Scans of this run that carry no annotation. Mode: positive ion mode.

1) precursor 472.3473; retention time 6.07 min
#ProductMz;RA
235.0225;191
238.0491;153
257.0225;299
299.2595;1000
300.2631;181
304.0419;139
327.9943;252
334.7345;163
341.0701;134
341.1912;145
347.2040;132
353.9885;134
386.0851;155
401.8744;159
407.0694;145
427.1212;130
434.0963;236
443.1869;141

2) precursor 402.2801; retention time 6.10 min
#ProductMz;RA
154.8486;118
179.0843;109
181.0970;141
195.0843;79
209.1309;171
222.1863;79
228.0840;135
237.1280;1000
238.1548;135
255.1658;89
256.2679;99
257.0111;130
273.0569;72
280.0400;65
287.1507;72
302.0871;69
315.1769;207
323.3055;59

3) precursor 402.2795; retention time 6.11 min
#ProductMz;RA
179.0877;69
194.0652;69
214.0158;62
219.1697;63
221.0408;75
237.1271;1000
238.1282;254
248.0785;64
277.0933;74
297.0532;76
301.1025;117
315.1707;324
318.9693;89
332.1510;82
353.0335;76
357.0898;71
368.2343;72
384.0588;66

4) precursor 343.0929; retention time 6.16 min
#ProductMz;RA
166.9697;37
174.0324;47
175.0369;47
193.1946;48
201.0520;47
215.0327;55
219.0117;52
228.0610;41
233.0199;40
243.0580;78
261.0143;1000
261.0707;83
262.0205;271
262.0834;44
263.0141;197
263.0881;41
285.1013;33
338.1466;33

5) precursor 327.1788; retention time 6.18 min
#ProductMz;RA
193.9954;131
208.8887;51
212.9945;168
219.0981;60
229.1821;128
229.2174;106
244.1299;95
268.2652;1000
270.2761;130
284.1964;88
284.2885;172
286.1255;95
294.1190;128
325.1921;131
325.2313;102

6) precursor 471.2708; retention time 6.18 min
#ProductMz;RA
240.1711;98
247.9146;96
267.1094;152
275.0616;102
288.0888;116
299.2567;1000
300.2621;300
311.2579;114
324.9871;103
358.0653;97
361.2357;97
372.1686;619
373.1708;377
399.1625;114
407.1138;133
411.1998;275
413.2174;115
431.2109;101

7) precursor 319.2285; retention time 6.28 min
#ProductMz;RA
167.0831;116
177.0678;117
189.1200;92
194.0089;190
194.1573;212
195.0800;206
218.1900;80
220.0762;844
222.0073;165
236.2170;142
237.1046;107
241.1654;107
248.0729;153
255.2139;81
266.0820;1000
270.2697;75
282.0363;87
317.0755;100

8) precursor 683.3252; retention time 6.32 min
#ProductMz;RA
227.0671;23
231.1728;22
302.1475;27
305.2526;23
318.0855;27
385.0208;28
400.0953;24
415.1281;24
453.9644;29
472.2660;35
487.0709;21
503.1122;23
578.5889;30
583.7960;22
618.3196;22
648.1599;27
657.0040;32
683.3249;1000

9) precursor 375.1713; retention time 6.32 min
#ProductMz;RA
194.1294;140
197.1294;155
207.0529;138
223.0999;150
224.1494;155
233.0797;162
234.0926;1000
236.1076;170
241.1897;173
250.0993;162
259.0839;259
261.1012;175
282.1082;157
287.0802;146
288.0695;178
305.0908;812
316.1964;189
375.1685;657

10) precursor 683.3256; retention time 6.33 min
#ProductMz;RA
239.1036;42
255.1255;50
256.1318;65
282.1060;138
282.2113;56
297.0585;95
300.0476;43
312.9942;42
369.2100;42
412.0508;45
417.7372;48
435.1995;45
443.2397;41
546.1901;52
552.3128;43
566.0643;42
667.3175;56
683.3265;1000

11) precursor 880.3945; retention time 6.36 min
#ProductMz;RA
224.1538;121
277.1561;94
335.1838;124
361.6590;146
378.2411;124
379.0570;130
488.1834;100
520.2413;128
599.5295;102
637.1611;108
704.9686;105
717.9028;97
719.1296;109
796.7376;112
817.2029;99
820.3932;264
821.3787;279
880.3853;1000

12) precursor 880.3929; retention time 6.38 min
#ProductMz;RA
177.1103;63
193.1090;69
331.0208;100
419.9164;76
425.1840;78
444.9022;63
558.2904;64
587.0737;67
597.0737;86
614.0975;69
635.3091;75
637.3226;60
738.4324;133
761.3415;64
820.3770;143
821.3947;85
825.0150;60
880.3950;1000

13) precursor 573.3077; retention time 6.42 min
#ProductMz;RA
178.0729;189
188.1436;519
193.0996;240
198.1268;1000
199.1389;270
221.0974;301
239.1101;283
250.1254;193
278.1171;348
313.1529;241
369.9583;211
398.2460;579
409.2109;213
426.2427;346
466.7068;204
471.2694;497
545.2994;290
573.3152;279

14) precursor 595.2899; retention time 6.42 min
#ProductMz;RA
240.1380;76
294.0793;60
301.0785;67
307.1283;63
312.1725;82
314.1754;70
326.9619;104
340.1630;61
343.0627;64
380.0339;79
435.0664;71
443.2753;67
466.1949;86
535.1383;58
539.9386;66
567.2783;86
593.2776;115
595.2914;1000

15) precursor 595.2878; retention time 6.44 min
#ProductMz;RA
197.1377;86
214.0785;100
319.2404;81
338.0463;80
349.2168;102
350.0023;79
351.0916;97
354.0208;77
357.2355;93
385.0936;82
424.1604;110
449.1880;94
511.0328;80
535.3610;93
539.1951;82
567.2810;156
593.2745;171
595.2922;1000

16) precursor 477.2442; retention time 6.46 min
#ProductMz;RA
194.9968;40
221.0770;55
243.2069;41
258.1472;43
264.1583;58
269.1306;68
285.1094;45
315.2719;45
343.2643;38
362.0999;41
364.1096;47
386.2386;46
397.1822;386
398.1897;70
422.9694;40
428.3149;54
475.1799;53
477.2487;1000

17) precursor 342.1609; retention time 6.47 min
#ProductMz;RA
182.0829;127
183.0542;127
183.1045;141
197.1103;234
225.0400;88
231.0928;92
243.1876;88
254.1724;93
258.1006;809
259.1073;175
272.1196;94
286.0988;1000
287.0967;186
298.1288;105
299.1407;108
300.1163;137
314.1740;128
342.1570;839

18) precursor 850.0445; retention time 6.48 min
#ProductMz;RA
184.0694;109
226.0489;95
233.0720;91
274.0819;98
283.0994;118
318.1296;103
366.7094;87
552.2320;91
589.2905;97
603.5449;110
636.1804;103
642.6438;94
694.1486;90
733.2835;84
759.4409;114
805.0328;87
808.0029;1000
809.0106;98

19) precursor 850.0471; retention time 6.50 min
#ProductMz;RA
221.1128;98
374.1966;99
422.0760;138
455.1482;98
468.6818;167
474.2072;101
487.0402;118
521.9758;148
523.2198;103
572.0430;103
604.2151;125
632.6871;126
651.9852;102
662.2846;128
751.8012;116
808.0093;1000
809.0002;406
810.0210;118

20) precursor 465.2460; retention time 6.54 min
#ProductMz;RA
222.9375;24
250.9214;24
284.0697;24
295.1035;29
300.0589;36
337.1067;32
352.2357;29
353.2531;43
367.2663;86
368.2578;26
391.0266;24
395.0112;34
411.0098;27
422.0672;28
429.0272;43
447.0341;25
447.1208;26
465.2462;1000

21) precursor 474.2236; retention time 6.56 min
#ProductMz;RA
180.1409;157
208.1342;881
225.1592;476
248.0210;216
251.1314;125
256.8893;151
257.1335;100
259.1714;121
267.0842;101
276.0145;1000
277.0154;146
293.0403;112
307.2404;573
308.2422;192
347.1273;111
375.1182;331
378.1223;109
472.2003;125

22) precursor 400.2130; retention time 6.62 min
#ProductMz;RA
184.0560;951
184.8334;479
204.1325;465
222.0854;674
256.1833;1000
257.1073;715
305.1180;583
312.8065;451
325.2751;576
328.2746;646
340.0854;479
353.0899;444
356.1651;889
361.1442;465
363.2396;625
374.0843;479
383.1342;486
398.3278;632

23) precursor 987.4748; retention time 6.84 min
#ProductMz;RA
531.2021;1000
532.2060;274
533.2033;370
534.1982;73

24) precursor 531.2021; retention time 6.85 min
#ProductMz;RA
191.1396;40
267.0858;61
268.1743;38
269.1674;36
285.0975;181
286.1020;46
303.1086;171
324.2328;100
325.2607;36
413.1523;407
451.2197;57
451.3311;242
452.3400;42
477.2200;48
495.2251;754
496.2338;240
497.2345;46
531.2040;1000

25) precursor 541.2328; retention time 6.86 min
#ProductMz;RA
207.0744;38
267.0949;55
285.1013;167
303.1164;37
336.0181;39
339.1177;46
343.1954;36
385.1846;95
413.1463;105
413.2472;36
415.1430;37
479.2729;141
480.2597;88
495.2263;342
496.2203;82
497.2393;42
506.1870;36
541.2324;1000

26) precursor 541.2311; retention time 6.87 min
#ProductMz;RA
285.1064;298
298.1031;98
353.0065;118
358.6766;106
381.7169;165
383.1876;158
385.1804;216
413.1506;158
479.2005;108
479.2617;705
479.3320;102
480.2606;752
481.2659;134
495.2299;230
496.2315;176
508.1977;111
524.0113;157
541.2279;1000

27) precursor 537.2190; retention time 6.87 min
#ProductMz;RA
207.0775;45
223.0746;47
246.9923;48
268.1716;43
271.0809;42
371.2338;47
377.1931;45
399.1543;42
441.2917;44
451.3289;54
452.3336;252
471.0422;72
479.2630;1000
480.2627;177
519.0250;59
522.0156;81
524.0272;45
534.4077;112

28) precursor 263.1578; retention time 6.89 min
#ProductMz;RA
181.0849;79
207.0936;844
208.0857;61
209.0971;82
216.0509;108
226.0871;152
227.0748;135
229.0528;54
244.1253;62
261.1257;74
263.1584;1000

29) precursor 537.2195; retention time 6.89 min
#ProductMz;RA
191.1865;61
208.1422;77
244.0605;63
290.9977;60
325.2366;86
354.2342;58
363.1873;59
371.2387;109
452.3348;95
463.2130;71
479.2624;1000
480.2582;181
480.3215;57
481.2234;92
522.0394;59
535.1935;73
535.3151;57
535.4109;86

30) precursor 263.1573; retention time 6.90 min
#ProductMz;RA
207.0947;1000
208.0995;165
240.1564;137
247.0857;173
263.1577;920

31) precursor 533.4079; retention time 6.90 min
#ProductMz;RA
268.1689;268
303.1255;223
322.9762;169
324.2332;260
325.2386;218
333.1751;194
413.1456;253
414.1435;177
414.2629;169
438.1039;157
451.2108;179
451.3326;1000
452.3320;317
479.2603;474
495.2275;577
496.2282;197
531.2039;508
533.4103;438

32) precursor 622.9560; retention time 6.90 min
#ProductMz;RA
217.0677;145
219.0914;199
265.0794;177
267.2204;210
271.1836;166
298.8963;153
321.1873;337
322.9743;1000
323.9749;196
324.9681;240
362.1194;149
389.0563;171
475.1056;184
480.1716;166
543.1671;151
546.1354;171
565.2969;181
621.2607;220

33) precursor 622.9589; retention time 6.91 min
#ProductMz;RA
212.0773;89
264.0747;93
267.0465;95
285.2280;94
321.1855;217
321.2381;132
322.9738;1000
323.9758;140
324.9749;252
366.1578;92
370.9065;110
379.2246;118
413.9726;88
433.0364;97
449.2672;107
497.1468;129
510.2826;101
620.3538;100

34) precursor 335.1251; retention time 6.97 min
#ProductMz;RA
182.1503;63
194.1270;63
205.1030;63
220.9839;64
223.1144;1000
224.1235;160
233.9115;87
234.1520;87
254.1226;51
272.1106;110
275.1520;156
276.1617;96
281.0833;77
295.2455;86
301.1552;67
330.2063;62
333.2619;153
333.3337;52

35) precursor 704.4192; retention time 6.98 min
#ProductMz;RA
176.1454;51
202.1322;52
209.0474;44
233.0852;47
255.2310;100
292.2342;49
325.6574;43
379.0593;46
426.2110;56
434.1601;100
478.3290;50
512.5974;50
591.3264;56
592.3328;88
605.9135;54
633.5291;50
701.4119;47
704.4182;1000

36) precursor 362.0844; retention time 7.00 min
#ProductMz;RA
185.2099;71
228.0699;53
244.2275;52
254.0990;123
260.0123;96
271.0925;54
286.0361;134
286.0977;60
295.0998;64
300.1087;55
314.0822;81
315.0855;119
319.2116;56
328.0894;88
346.0598;132
347.0619;1000
348.0586;143
362.0829;933

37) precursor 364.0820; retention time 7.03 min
#ProductMz;RA
165.9756;110
183.0778;114
202.0749;135
247.0695;135
260.0139;340
264.0706;129
276.2421;122
286.0326;174
300.1017;125
302.0816;112
328.0959;135
330.1528;126
337.0829;119
346.0573;117
347.0602;1000
354.7049;135
362.0805;550
364.0799;382

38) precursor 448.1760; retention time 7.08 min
#ProductMz;RA
214.1023;120
222.0676;92
225.0094;92
247.2059;331
248.2099;220
258.0732;92
281.2824;139
289.1295;93
315.1253;104
328.0617;122
337.9234;92
349.0611;131
366.0543;93
367.1520;130
385.2831;99
404.1845;1000
432.2140;117
445.2320;90

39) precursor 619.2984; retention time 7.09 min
#ProductMz;RA
249.1102;5
255.2349;6
357.1774;5
404.1828;11
429.2565;6
575.3079;17
619.2988;1000

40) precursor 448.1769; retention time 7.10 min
#ProductMz;RA
179.0181;88
191.1436;66
247.2079;188
248.2108;98
254.1326;68
268.0546;100
286.9613;77
291.1570;68
331.0490;98
349.0807;73
352.1647;68
365.3225;103
404.1854;1000
405.1941;227
406.1917;86
432.1868;69
446.2683;103
446.3934;73

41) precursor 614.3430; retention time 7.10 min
#ProductMz;RA
211.1309;924
212.1397;373
225.0965;255
229.1442;524
232.1317;354
269.0945;520
277.0608;424
305.1086;285
335.1480;406
347.2351;392
351.1797;275
353.1455;241
361.1166;1000
369.1844;287
380.1226;227
393.1978;219
479.2105;259
480.2212;285

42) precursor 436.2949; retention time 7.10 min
#ProductMz;RA
180.0893;64
182.0664;50
182.0926;65
183.1036;114
184.1117;107
196.1126;137
197.1203;94
199.0841;155
210.1259;151
222.1261;50
223.1341;63
239.1601;58
241.1665;115
266.1898;1000
267.1950;129
300.1772;84
312.1727;415
313.1741;163

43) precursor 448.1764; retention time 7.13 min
#ProductMz;RA
171.0701;50
206.0205;44
225.0962;35
229.1080;31
230.0742;40
232.0401;35
257.1977;32
307.1021;31
404.1875;1000
405.1897;183
406.1858;103
445.3035;45
448.1752;181

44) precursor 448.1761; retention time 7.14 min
#ProductMz;RA
180.0667;62
259.1286;36
404.1848;1000
405.1848;205
406.1817;40
407.1947;54
448.1754;265

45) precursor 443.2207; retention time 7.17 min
#ProductMz;RA
177.0458;142
184.0454;514
192.0290;145
197.9580;117
200.1472;130
210.0564;207
228.0691;459
236.1294;139
272.0561;1000
273.0606;175
277.0392;127
302.0817;159
359.0831;112
361.1354;159
382.2059;596
383.2112;193
440.3943;133
441.3935;129

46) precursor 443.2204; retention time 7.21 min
#ProductMz;RA
177.0470;62
184.0441;207
198.1024;73
210.0592;673
211.0575;78
226.1895;47
228.0665;750
229.0562;52
254.1752;165
270.0935;52
272.0576;691
273.0626;111
312.1406;52
357.1748;90
382.2046;1000
383.2126;224
384.2004;105
418.1432;47

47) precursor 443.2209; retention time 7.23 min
#ProductMz;RA
184.0431;150
198.0557;116
210.0582;587
211.0624;59
228.0698;390
254.1728;141
255.1802;53
270.0811;57
272.0579;1000
273.0625;385
276.1310;74
300.1072;48
301.2105;79
302.0803;57
382.2043;971
383.2120;122
404.1823;61
441.2664;92

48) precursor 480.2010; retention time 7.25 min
#ProductMz;RA
169.0023;95
210.0543;235
228.0624;117
232.0410;107
313.1870;265
339.1660;182
357.1748;167
358.1833;110
373.1173;110
375.1881;108
376.1905;103
382.2090;305
393.2040;104
393.2767;119
404.1838;1000
405.1891;432
409.3089;129
446.9764;113

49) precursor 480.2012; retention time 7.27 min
#ProductMz;RA
176.1541;102
184.0468;132
195.1358;117
228.0688;329
232.0388;339
233.0383;139
255.2103;104
311.1505;129
333.1500;115
339.1765;134
350.2109;105
357.1700;207
382.2123;107
393.1989;161
404.1862;1000
405.1887;219
411.2248;105
480.2068;242

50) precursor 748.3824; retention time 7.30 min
#ProductMz;RA
325.2756;37
404.1868;150
448.1754;1000
449.1816;210
450.1737;88
575.5046;122

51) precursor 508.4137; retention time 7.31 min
#ProductMz;RA
187.9985;77
203.1417;96
204.1499;89
210.1180;64
226.0343;79
229.9900;77
257.0264;77
270.0848;74
312.1473;109
315.2152;81
321.0266;68
332.1709;67
395.1543;84
407.2840;81
409.3103;1000
410.3119;214
448.1791;214
474.2845;72

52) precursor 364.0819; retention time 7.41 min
#ProductMz;RA
169.1031;67
174.9731;59
180.1935;73
192.1445;61
194.0958;78
219.1671;68
236.2003;478
250.0039;79
252.0475;61
257.2531;85
260.0170;533
261.0272;243
286.0333;1000
287.0385;120
288.0361;107
307.1584;58
309.1867;59
364.0808;760

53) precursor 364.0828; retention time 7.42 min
#ProductMz;RA
167.9974;141
183.0891;91
203.1767;118
219.1167;84
219.1481;101
220.1751;100
223.1045;133
236.2003;623
237.2054;121
252.0479;145
260.0180;658
261.0242;139
270.0515;83
283.9913;94
286.0359;1000
287.0411;330
288.0092;101
364.0834;481

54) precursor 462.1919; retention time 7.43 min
#ProductMz;RA
226.1468;189
241.1380;176
257.1642;161
277.2022;163
279.1681;138
296.2943;200
341.0009;144
345.2279;138
350.1423;163
358.1084;157
361.1089;176
369.2105;179
415.0630;168
418.2029;658
419.1995;170
443.0928;181
445.2177;179
462.1897;1000

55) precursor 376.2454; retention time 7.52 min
#ProductMz;RA
189.1246;152
209.0934;136
218.0972;130
232.0187;181
232.0624;103
233.0127;123
264.1149;337
265.0832;86
278.2499;208
296.1928;134
300.1117;125
316.2406;134
317.2263;97
333.2091;165
337.2311;148
341.1952;142
359.1905;200
376.2497;1000

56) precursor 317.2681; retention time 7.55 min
#ProductMz;RA
166.9810;112
167.9912;106
184.8261;83
194.0698;133
231.2172;93
233.0195;72
260.0214;1000
261.0251;84
262.0102;125
287.0885;94
299.1302;105
315.0159;57

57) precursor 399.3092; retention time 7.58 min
#ProductMz;RA
177.1367;108
207.1164;103
208.0721;146
210.8549;91
232.0323;143
273.2283;130
294.9019;98
297.1653;120
300.1898;103
317.2038;121
321.3336;119
333.1659;137
370.1985;140
379.3057;106
381.1383;107
384.0989;144
397.2875;132
399.3085;1000

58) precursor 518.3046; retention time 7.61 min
#ProductMz;RA
188.1439;624
224.0603;113
228.1034;340
254.1212;128
268.0306;146
287.1473;206
309.2747;98
310.1811;716
336.2003;139
337.1987;180
351.1792;146
362.2124;160
400.1375;110
414.2393;1000
415.2508;679
440.2492;112
455.3169;122
460.1980;116

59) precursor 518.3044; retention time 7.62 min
#ProductMz;RA
183.0823;110
188.1437;421
189.1482;63
209.0932;70
213.0026;62
228.1046;238
229.1030;114
254.1193;113
287.1505;165
310.1782;883
311.1865;163
313.1624;93
320.2005;62
336.1983;101
414.2410;1000
415.2433;243
416.2560;57
462.2164;53

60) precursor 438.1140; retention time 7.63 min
#ProductMz;RA
181.1210;81
197.0637;70
245.1535;90
265.0008;85
273.1073;72
284.1029;74
298.0932;81
301.0752;67
306.1648;73
329.0665;74
330.0662;297
366.3097;71
393.1492;74
396.2195;75
405.1315;788
406.1422;126
410.1192;72
438.1142;1000

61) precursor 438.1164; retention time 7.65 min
#ProductMz;RA
226.1348;72
233.1418;109
238.0592;82
261.0296;116
301.0659;66
307.8108;119
311.2801;88
353.0110;68
375.3254;88
377.1430;167
377.1959;121
398.0693;68
401.1244;72
404.1195;214
405.1351;977
406.1454;183
421.1074;75
438.1115;1000

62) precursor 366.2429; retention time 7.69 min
#ProductMz;RA
166.9824;86
187.1461;96
199.1310;51
219.1170;69
295.1683;82
308.2009;89
311.1894;102
334.1456;71
366.2447;1000

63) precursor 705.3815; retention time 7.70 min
#ProductMz;RA
207.0197;16
229.1455;29
230.1525;18
236.1583;14
255.2095;14
265.2574;14
297.2719;22
309.2743;24
377.2148;19
432.1688;15
458.2777;14
524.0590;16
597.4837;15
625.1262;15
625.3403;22
691.4404;16
696.9596;23
705.3807;1000

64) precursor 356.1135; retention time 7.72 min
#ProductMz;RA
169.9910;49
175.1127;104
189.1250;287
206.0107;62
207.0844;87
208.0901;54
254.2549;48
266.0628;211
300.0488;419
301.0505;77
314.0860;58
322.1210;231
323.1324;155
324.1416;66
336.3257;319
337.3222;52
342.2228;77
356.1135;1000

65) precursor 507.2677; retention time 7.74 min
#ProductMz;RA
190.9862;124
211.1445;110
212.1161;118
218.0864;122
222.0653;108
249.1142;117
263.0889;149
267.1034;115
355.2393;104
359.1932;133
377.2165;111
424.3170;139
425.9857;152
429.3388;136
439.1675;133
440.3387;125
505.4514;114
507.2686;1000

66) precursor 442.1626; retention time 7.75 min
#ProductMz;RA
213.0948;85
214.1040;107
217.0916;111
232.9943;85
254.1672;94
278.0058;1000
278.1270;118
279.0102;235
279.9959;105
287.1481;246
327.0995;147
331.1459;93
360.0822;573
360.1466;90
361.0871;179
409.1806;210
417.1965;101
442.1634;175

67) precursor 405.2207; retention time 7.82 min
#ProductMz;RA
179.0783;45
192.0897;56
207.0751;44
208.0875;65
220.0906;46
220.1712;49
221.1012;49
221.1339;69
223.1118;89
231.1232;50
249.1274;881
250.1260;167
302.0617;54
325.2598;54
327.1739;1000
327.2487;56
328.1750;222
355.1422;50

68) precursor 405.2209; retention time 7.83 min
#ProductMz;RA
189.0935;40
193.1030;59
221.1299;44
222.1018;58
249.1287;796
250.1307;193
255.2279;48
261.1802;35
266.9942;40
298.2810;42
302.0723;84
312.2954;43
316.1793;46
327.1724;1000
328.1829;234
330.1840;35
346.3083;40
369.0003;37

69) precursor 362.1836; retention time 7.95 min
#ProductMz;RA
193.1635;76
195.0406;111
207.0780;227
228.1148;91
248.1170;158
252.1059;74
257.1218;251
271.0842;73
283.2646;103
285.0994;560
286.1039;86
287.0915;86
303.1103;375
321.1366;75
331.0673;82
351.1522;118
360.3571;348
362.1829;1000

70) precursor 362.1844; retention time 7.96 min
#ProductMz;RA
193.0965;159
203.0223;88
207.0800;90
234.1624;109
248.2018;114
267.0829;108
268.2956;155
285.1006;626
286.1216;121
298.1613;283
303.1154;346
312.1053;94
312.1404;163
321.1447;111
331.0657;120
340.3225;93
360.3544;101
362.1858;1000

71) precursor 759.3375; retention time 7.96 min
#ProductMz;RA
184.0734;417
299.2538;48
311.2923;112
313.2921;31
325.6566;36
339.1933;34
453.2823;32
563.5042;45
594.3762;36
652.2389;35
687.3273;31
710.1747;34
723.3569;57
724.3471;50
725.3785;44
732.1000;37
737.4673;36
759.3414;1000

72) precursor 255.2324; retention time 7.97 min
#ProductMz;RA
166.9852;753
196.1098;865
199.9715;551
213.1611;1000

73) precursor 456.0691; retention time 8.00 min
#ProductMz;RA
179.9930;245
180.9983;96
182.0091;42
191.9928;183
192.9975;39
207.0053;762
208.0104;112
209.0040;84
227.0682;41
228.0861;76
255.0963;203
256.0996;98
257.1083;107
272.0572;312
273.0560;48
289.0819;1000
290.0855;142
291.0944;51

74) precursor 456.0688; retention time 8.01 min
#ProductMz;RA
179.9947;163
181.0007;68
182.0093;117
191.9967;168
192.9981;43
207.0046;799
208.0090;133
209.0000;51
228.0866;38
255.0956;295
256.1010;109
257.1102;107
272.0553;359
289.0828;1000
290.0875;260
291.0856;58
312.9937;73

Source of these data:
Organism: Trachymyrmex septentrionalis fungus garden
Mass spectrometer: maXis
Run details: method: C18 reversed phase, ESI, maXis Q-TOF; extract: dichloromethane/methanol; material: fungus garden
Title: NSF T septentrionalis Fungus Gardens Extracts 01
